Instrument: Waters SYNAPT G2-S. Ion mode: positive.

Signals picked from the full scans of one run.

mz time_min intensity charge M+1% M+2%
429.037 0.07 1.8e2 - - -
759.229 0.07 1.0e2 - - -
384.562 0.08 3.0e2 - - -
450.016 0.09 1.9e2 - - -
171.147 0.10 2.8e2 - - -
529.890 0.10 1.5e2 - - -
222.114 0.10 1.0e2 - - -
177.128 0.12 2.2e2 - - -
197.129 0.12 2.0e2 - - -
126.021 0.12 5.8e1 - - -
183.115 0.13 1.3e2 - - -
199.180 0.15 1.7e2 - - -
132.102 0.15 1.1e2 - - -
156.077 0.15 2.0e2 - - -
381.078 0.15 1.3e2 - - -
365.105 0.17 3.0e2 - - -
195.121 0.17 1.4e2 - - -
384.565 0.18 3.3e2 - - -
759.222 0.18 1.7e2 - - -
384.561 0.18 3.8e2 - - -
517.690 0.18 2.7e2 - - -
128.952 0.18 1.8e2 - - -
261.128 0.18 1.6e2 - - -
181.108 0.18 8.7e1 - - -
84.997 0.18 7.4e1 - - -
182.190 0.18 1.2e2 - - -
171.149 0.19 3.5e2 - - -
150.113 0.19 2.2e2 - - -
450.018 0.19 1.5e2 - - -
281.097 0.19 2.1e2 - - -
159.059 0.19 2.1e2 - - -
161.097 0.19 2.3e2 - - -
413.266 0.19 9.1e1 - - -
157.042 0.20 3.1e2 - - -
769.123 0.20 1.7e2 - - -
139.049 0.20 9.6e1 - - -
507.999 0.22 1.9e2 - - -
135.045 0.26 2.1e2 - - -
180.109 0.26 9.3e1 - - -
384.561 0.26 2.8e2 - - -
170.095 0.26 1.7e2 - - -
759.226 0.26 1.4e2 - - -
122.061 0.26 1.4e2 - - -
177.126 0.26 1.6e2 - - -
517.691 0.26 1.2e2 - - -
429.041 0.27 2.1e2 - - -
175.053 0.28 1.3e2 - - -
164.929 0.28 1.0e2 - - -
768.119 0.29 3.8e2 - - -
171.151 0.29 2.0e2 - - -
170.129 0.29 1.4e2 - - -
179.106 0.29 1.2e2 - - -
136.062 0.30 4.1e2 - - -
159.058 0.30 1.1e2 - - -
293.105 0.30 5.3e1 - - -
124.023 0.31 2.8e2 - - -
82.998 0.31 2.8e2 - - -
112.051 0.31 1.0e2 - - -
384.568 0.33 2.6e2 - - -
150.112 0.33 2.4e2 - - -
170.129 0.33 1.5e2 - - -
171.148 0.33 3.0e2 - - -
197.130 0.33 2.0e2 - - -
759.224 0.33 2.0e2 - - -
161.096 0.35 2.4e2 - - -
140.094 0.35 1.1e2 - - -
135.045 0.35 6.5e1 - - -
450.015 0.35 1.8e2 - - -
384.565 0.36 3.6e2 - - -
660.869 0.36 1.1e2 - - -
136.931 0.36 1.2e2 - - -
157.041 0.36 1.1e2 - - -
149.022 0.36 2.9e2 - - -
391.283 0.36 1.0e2 - - -
136.062 0.36 3.6e2 - - -
163.039 0.38 1.3e2 - - -
384.560 0.39 3.1e2 - - -
413.265 0.39 1.2e2 - - -
111.092 0.40 2.6e2 - - -
170.095 0.42 2.2e2 - - -
177.126 0.43 1.6e2 - - -
140.002 0.43 2.1e2 - - -
197.129 0.43 1.7e2 - - -
517.690 0.43 1.6e2 - - -
429.038 0.44 3.0e2 - - -
125.025 0.44 1.5e2 - - -
104.991 0.47 5.5e1 - - -
149.025 0.47 1.9e2 - - -
450.018 0.47 1.2e2 - - -
157.043 0.48 3.0e2 - - -
170.097 0.48 1.1e2 - - -
164.931 0.48 1.0e2 - - -
219.056 0.48 8.8e1 - - -
450.010 0.48 8.4e1 - - -
195.121 0.49 8.5e1 - - -
175.053 0.50 1.4e2 - - -
403.534 0.50 1.0e2 - - -
384.566 0.51 3.2e2 - - -
150.112 0.51 3.0e2 - - -
429.237 0.51 1.4e2 - - -
429.039 0.51 2.5e2 - - -
136.931 0.52 8.5e1 - - -
391.282 0.52 7.6e1 - - -
199.181 0.53 1.2e2 - - -
89.071 0.53 9.8e1 - - -
135.045 0.53 7.5e1 - - -
157.042 0.53 3.3e2 - - -
124.024 0.54 3.6e2 - - -
183.112 0.54 3.0e2 - - -
171.150 0.55 3.5e2 - - -
200.143 0.55 7.9e1 - - -
182.190 0.56 9.5e1 - - -
507.998 0.56 1.8e2 - - -
177.126 0.57 1.9e2 - - -
517.690 0.57 1.6e2 - - -
171.148 0.57 3.2e2 - - -
128.953 0.57 2.4e2 - - -
429.034 0.57 1.8e2 - - -
104.993 0.58 9.5e1 - - -
161.096 0.59 1.7e2 - - -
768.117 0.59 3.6e2 1 22 -
152.057 0.60 1.0e2 - - -
187.125 0.60 1.5e2 - - -
119.035 0.61 9.5e1 - - -
517.696 0.62 1.3e2 - - -
163.039 0.62 1.0e2 - - -
149.023 0.62 3.3e2 - - -
122.061 0.62 1.8e2 - - -
199.181 0.62 1.5e2 - - -
150.112 0.62 2.6e2 - - -
126.078 0.62 1.7e2 - - -
125.026 0.63 2.2e2 - - -
156.077 0.63 5.4e1 - - -
128.955 0.63 1.9e2 - - -
82.998 0.63 4.0e2 - - -
769.129 0.63 9.8e1 - - -
170.097 0.64 1.5e2 - - -
197.128 0.64 1.1e2 - - -
210.111 0.65 1.5e2 - - -
219.058 0.67 1.5e2 - - -
163.039 0.67 1.2e2 - - -
140.001 0.67 3.0e2 - - -
156.077 0.67 1.4e2 - - -
385.565 0.68 8.9e1 - - -
177.128 0.70 1.6e2 - - -
128.954 0.71 2.6e2 - - -
170.127 0.71 1.5e2 - - -
164.929 0.71 6.8e1 - - -
183.114 0.71 1.8e2 - - -
384.561 0.72 2.7e2 - - -
111.091 0.72 1.7e2 - - -
102.968 0.73 9.7e1 - - -
82.998 0.73 3.4e2 - - -
768.120 0.73 2.2e2 - - -
142.033 0.73 1.1e2 - - -
228.230 0.73 9.0e1 - - -
508.002 0.73 1.7e2 - - -
125.025 0.73 1.6e2 - - -
126.022 0.74 1.2e2 - - -
170.130 0.74 1.5e2 - - -
155.154 0.74 1.3e2 - - -
150.112 0.75 2.5e2 - - -
199.180 0.76 2.2e2 - - -
139.053 0.76 6.1e1 - - -
256.965 0.76 2.3e2 - - -
159.058 0.76 1.2e2 - - -
429.038 0.76 1.2e2 - - -
182.191 0.76 1.9e2 - - -
102.969 0.78 1.1e2 - - -
187.126 0.78 1.1e2 - - -
768.128 0.79 9.9e1 - - -
142.037 0.79 1.5e2 - - -
105.034 0.79 1.0e2 - - -
149.024 0.79 2.4e2 - - -
171.149 0.80 4.1e2 - - -
150.113 0.80 3.0e2 - - -
84.995 0.81 1.7e2 - - -
170.095 0.81 1.2e2 - - -
82.998 0.81 3.6e2 - - -
142.035 0.82 1.4e2 - - -
140.002 0.83 3.4e2 - - -
101.009 0.84 1.5e2 - - -
450.017 0.84 1.3e2 - - -
183.113 0.84 3.5e2 - - -
150.110 0.84 3.0e2 - - -
769.118 0.84 9.3e1 - - -
157.042 0.85 4.0e2 - - -
768.119 0.88 3.4e2 - - -
195.120 0.88 1.0e2 - - -
413.264 0.88 1.5e2 - - -
128.953 0.89 2.2e2 - - -
281.098 0.89 1.3e2 - - -
187.127 0.91 1.1e2 - - -
429.033 0.91 6.9e1 - - -
111.092 0.91 2.3e2 - - -
384.569 0.91 1.7e2 - - -
122.060 0.92 1.8e2 - - -
214.952 0.92 1.1e2 - - -
197.129 0.92 9.8e1 - - -
139.050 0.92 1.5e2 - - -
